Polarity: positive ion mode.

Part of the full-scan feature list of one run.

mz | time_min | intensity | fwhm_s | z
546.353 | 7.05 | 1.7e6 | 3 | 1
546.593 | 7.05 | 6.7e4 | 3 | 1
522.321 | 7.05 | 6.1e4 | 3 | 2
487.280 | 7.05 | 5.0e4 | 3 | -
524.372 | 7.06 | 2.9e6 | 3 | 1
524.606 | 7.06 | 1.5e5 | 3 | 1
562.328 | 7.06 | 7.0e4 | 3 | 1
524.785 | 7.06 | 6.2e4 | 3 | 1
524.902 | 7.06 | 3.4e4 | 2 | 1
281.662 | 7.06 | 2.1e5 | 3 | 2
608.324 | 7.06 | 6.6e4 | 3 | 1
543.344 | 7.06 | 3.5e4 | 3 | 2
104.106 | 7.07 | 1.1e5 | 5 | 1
508.340 | 7.14 | 4.4e4 | 3 | 1
550.388 | 7.16 | 8.3e4 | 3 | 1
526.314 | 7.19 | 5.9e4 | 7 | 1
341.178 | 7.21 | 3.1e4 | 3 | 1
303.231 | 7.21 | 6.8e4 | 3 | 1
725.554 | 7.23 | 1.8e5 | 4 | 1
782.565 | 7.23 | 1.3e5 | 4 | 1
808.582 | 7.23 | 6.9e4 | 4 | 1
461.234 | 7.23 | 4.7e4 | 3 | 1
466.832 | 7.23 | 4.7e4 | 3 | 1
485.301 | 7.23 | 4.7e4 | 3 | 2
466.331 | 7.24 | 3.3e6 | 4 | 1
488.312 | 7.24 | 4.0e5 | 3 | 1
466.549 | 7.24 | 2.1e5 | 3 | 1
252.643 | 7.24 | 1.0e5 | 3 | 2
504.278 | 7.24 | 9.4e4 | 3 | 1
466.720 | 7.24 | 8.0e4 | 3 | 1
294.315 | 7.24 | 5.2e4 | 3 | 1
522.247 | 7.24 | 3.5e4 | 4 | 1
508.373 | 7.25 | 6.2e4 | 3 | 1
510.391 | 7.26 | 3.5e4 | 3 | 1
279.233 | 7.29 | 3.6e4 | 3 | 1
492.345 | 7.32 | 6.6e4 | 3 | -
337.274 | 7.33 | 2.9e4 | 3 | 1
377.265 | 7.34 | 3.6e4 | 3 | 1
439.236 | 7.34 | 3.2e4 | 3 | 1
263.237 | 7.34 | 3.0e4 | 3 | 1
197.119 | 7.34 | 2.8e4 | 2 | 2
735.419 | 7.41 | 3.9e4 | 2 | 1
492.345 | 7.43 | 6.1e4 | 3 | -
329.246 | 7.47 | 1.8e5 | 3 | 1
367.194 | 7.47 | 7.7e4 | 3 | 1
385.167 | 7.47 | 3.5e4 | 3 | 1
214.919 | 7.51 | 7.1e5 | 1 | -
84.960 | 7.51 | 5.3e5 | 1 | -
719.424 | 7.56 | 3.2e6 | 3 | 1
735.398 | 7.56 | 7.4e5 | 3 | 1
742.501 | 7.56 | 4.4e5 | 2 | 1
719.696 | 7.56 | 2.0e5 | 3 | 1
719.910 | 7.56 | 7.3e4 | 2 | 1
720.048 | 7.56 | 3.9e4 | 2 | 1
714.469 | 7.57 | 3.6e5 | 2 | 1
473.193 | 7.57 | 2.2e5 | 2 | 1
307.128 | 7.57 | 6.8e4 | 2 | 1
717.409 | 7.59 | 3.3e5 | 2 | 1
733.380 | 7.59 | 3.2e4 | 2 | 1
305.248 | 7.59 | 1.8e6 | 3 | 1
703.576 | 7.59 | 3.5e5 | 37 | 1
343.196 | 7.59 | 2.4e5 | 3 | 1
361.165 | 7.59 | 2.0e5 | 3 | 1
287.239 | 7.59 | 2.0e5 | 3 | -
786.600 | 7.59 | 1.6e5 | 42 | 1
349.211 | 7.59 | 9.3e4 | 3 | 1
809.584 | 7.59 | 8.0e4 | 3 | -
269.227 | 7.59 | 5.7e4 | 3 | -
804.549 | 7.59 | 5.3e4 | 3 | 1
778.534 | 7.59 | 5.2e4 | 3 | -
305.562 | 7.59 | 3.8e4 | 2 | 1
802.536 | 7.59 | 3.5e4 | 3 | 1
327.216 | 7.59 | 3.3e4 | 3 | 1
288.239 | 7.59 | 3.2e4 | 3 | 1
221.154 | 7.59 | 2.9e4 | 3 | 1
270.279 | 7.60 | 6.3e4 | 3 | 1
331.262 | 7.66 | 5.8e4 | 2 | 1
368.426 | 7.68 | 8.0e4 | 3 | 1
245.227 | 7.69 | 5.5e4 | 3 | 1
319.195 | 7.69 | 3.8e4 | 3 | 1
850.552 | 7.69 | 3.0e4 | 3 | 1
725.556 | 7.70 | 4.4e5 | 3 | 1
808.582 | 7.70 | 2.8e5 | 3 | 1
263.237 | 7.70 | 2.4e5 | 3 | 1
337.169 | 7.70 | 1.8e5 | 3 | 1
804.549 | 7.70 | 7.8e4 | 3 | 1
778.534 | 7.70 | 7.3e4 | 3 | 1
802.536 | 7.70 | 3.9e4 | 3 | 1
782.851 | 7.70 | 2.9e4 | 3 | 1
313.274 | 7.74 | 4.9e4 | 3 | 1
282.222 | 7.80 | 6.0e4 | 3 | 1
339.289 | 7.83 | 3.8e4 | 3 | 1
90.507 | 7.89 | 4.2e4 | 26 | -
139.987 | 7.92 | 1.5e5 | 27 | -
141.984 | 7.95 | 5.2e4 | 26 | -
494.363 | 7.99 | 3.2e5 | 4 | 1
516.344 | 7.99 | 9.0e4 | 4 | 1
279.093 | 8.01 | 4.8e4 | 23 | 1
488.357 | 8.01 | 4.0e4 | 76 | -
760.586 | 8.02 | 5.0e5 | 50 | 1
758.567 | 8.02 | 9.0e4 | 46 | 1
788.611 | 8.02 | 4.0e4 | 46 | 1
520.374 | 8.02 | 3.4e4 | 4 | 1
406.328 | 8.04 | 1.3e5 | 5 | 1
338.342 | 8.04 | 7.9e4 | 4 | 1
395.219 | 8.10 | 3.3e4 | 3 | 1
198.185 | 8.13 | 6.1e4 | 114 | -
782.565 | 8.15 | 1.1e6 | 4 | 1
828.550 | 8.15 | 6.1e5 | 3 | 1
808.582 | 8.15 | 2.9e5 | 7 | 1
780.551 | 8.15 | 2.0e5 | 4 | 1
778.534 | 8.15 | 1.4e5 | 3 | 1
810.596 | 8.15 | 1.2e5 | 8 | 1
804.549 | 8.15 | 1.1e5 | 3 | 1
756.551 | 8.15 | 8.3e4 | 37 | 1
832.581 | 8.15 | 4.7e4 | 10 | 1
782.851 | 8.15 | 4.7e4 | 3 | 1
493.312 | 8.15 | 4.2e4 | 63 | -
727.563 | 8.15 | 4.2e4 | 7 | 1
449.287 | 8.15 | 3.6e4 | 72 | 1
537.339 | 8.15 | 3.5e4 | 26 | 1
850.552 | 8.15 | 3.5e4 | 3 | 1
752.522 | 8.15 | 3.1e4 | 6 | 1
581.367 | 8.15 | 2.9e4 | 14 | 1
802.536 | 8.15 | 2.8e4 | 3 | -
196.171 | 8.21 | 1.9e5 | 118 | -
806.570 | 8.22 | 3.3e5 | 22 | 1
284.295 | 8.23 | 3.2e4 | 4 | 1
473.300 | 8.24 | 6.1e4 | 3 | 1
451.317 | 8.24 | 4.2e4 | 3 | 1
299.140 | 8.44 | 7.5e4 | 3 | 1
585.271 | 8.44 | 3.3e4 | 3 | 1
585.266 | 8.44 | 3.0e4 | 4 | 1
644.507 | 8.51 | 3.3e4 | 4 | 1
605.437 | 8.52 | 3.3e4 | 4 | 1
600.482 | 8.52 | 3.0e4 | 4 | 1
561.412 | 8.53 | 3.8e4 | 4 | 1
413.266 | 8.60 | 4.2e5 | 3 | 1
391.283 | 8.60 | 6.8e4 | 3 | 1
804.549 | 8.66 | 1.4e5 | 14 | 1
338.342 | 8.77 | 2.0e5 | 3 | 1
758.567 | 9.11 | 7.7e4 | 22 | 1
780.550 | 9.19 | 3.5e4 | 39 | -
279.093 | 10.00 | 4.4e4 | 2 | 1
304.302 | 10.00 | 3.2e4 | 2 | -
429.373 | 10.24 | 3.9e4 | 4 | -
102.128 | 10.51 | 6.0e4 | 3 | 1
124.088 | 10.53 | 3.1e5 | 16 | -
118.122 | 10.53 | 3.1e4 | 6 | 1
144.983 | 10.58 | 1.7e6 | 2 | 1
493.312 | 10.58 | 8.6e4 | 3 | 1
537.338 | 10.58 | 8.1e4 | 3 | 1
449.287 | 10.58 | 6.8e4 | 3 | 1
581.366 | 10.58 | 6.5e4 | 3 | 1
413.266 | 10.58 | 4.5e4 | 2 | 1
405.261 | 10.58 | 4.0e4 | 3 | -
147.103 | 10.58 | 3.7e4 | 1 | -
103.956 | 10.59 | 1.0e6 | 2 | 1
226.952 | 10.59 | 4.6e4 | 3 | -
625.390 | 10.59 | 4.2e4 | 3 | 1
850.552 | 10.59 | 4.5e5 | 1 | 1
848.536 | 10.59 | 4.2e5 | 1 | 1
876.570 | 10.59 | 1.5e5 | 1 | 1
247.167 | 10.59 | 9.4e4 | 1 | -
874.553 | 10.59 | 8.8e4 | 1 | -
878.582 | 10.59 | 6.9e4 | 1 | 1
872.542 | 10.59 | 3.2e4 | 1 | -
780.551 | 10.60 | 2.2e6 | 2 | 1
808.582 | 10.60 | 8.6e5 | 2 | 1
806.564 | 10.60 | 5.4e5 | 2 | 1
139.987 | 10.60 | 4.7e5 | 4 | 1
756.550 | 10.60 | 2.8e5 | 2 | 1
804.551 | 10.60 | 2.5e5 | 2 | 1
798.538 | 10.60 | 1.6e5 | 1 | -
832.578 | 10.60 | 1.5e5 | 1 | 1
782.851 | 10.60 | 8.8e4 | 2 | -
780.837 | 10.60 | 8.1e4 | 1 | -
727.570 | 10.60 | 7.9e4 | 1 | -
797.527 | 10.60 | 6.2e4 | 1 | -
774.541 | 10.60 | 5.8e4 | 1 | 1
230.141 | 10.60 | 5.7e4 | 6 | -
830.563 | 10.60 | 4.8e4 | 2 | 1
349.184 | 10.60 | 4.5e4 | 2 | 1
856.578 | 10.60 | 3.4e4 | 2 | 1
782.565 | 10.60 | 2.5e6 | 2 | 1
810.596 | 10.60 | 5.3e5 | 2 | 1
214.918 | 10.60 | 2.0e5 | 1 | -
834.595 | 10.60 | 1.2e5 | 2 | 1
494.810 | 10.60 | 7.3e4 | 2 | 1
754.543 | 10.60 | 5.6e4 | 2 | 1
792.565 | 10.60 | 4.1e4 | 1 | 1
239.966 | 10.60 | 3.9e4 | 1 | -
759.064 | 10.60 | 3.7e4 | 1 | -
836.610 | 10.60 | 3.6e4 | 2 | 1
842.521 | 10.60 | 3.4e4 | 1 | 1
794.597 | 10.60 | 3.2e4 | 2 | 1
844.534 | 10.60 | 3.2e4 | 2 | 1
273.917 | 10.60 | 3.1e4 | 1 | -
344.877 | 10.60 | 3.0e4 | 1 | -
758.572 | 10.61 | 4.4e6 | 2 | 1
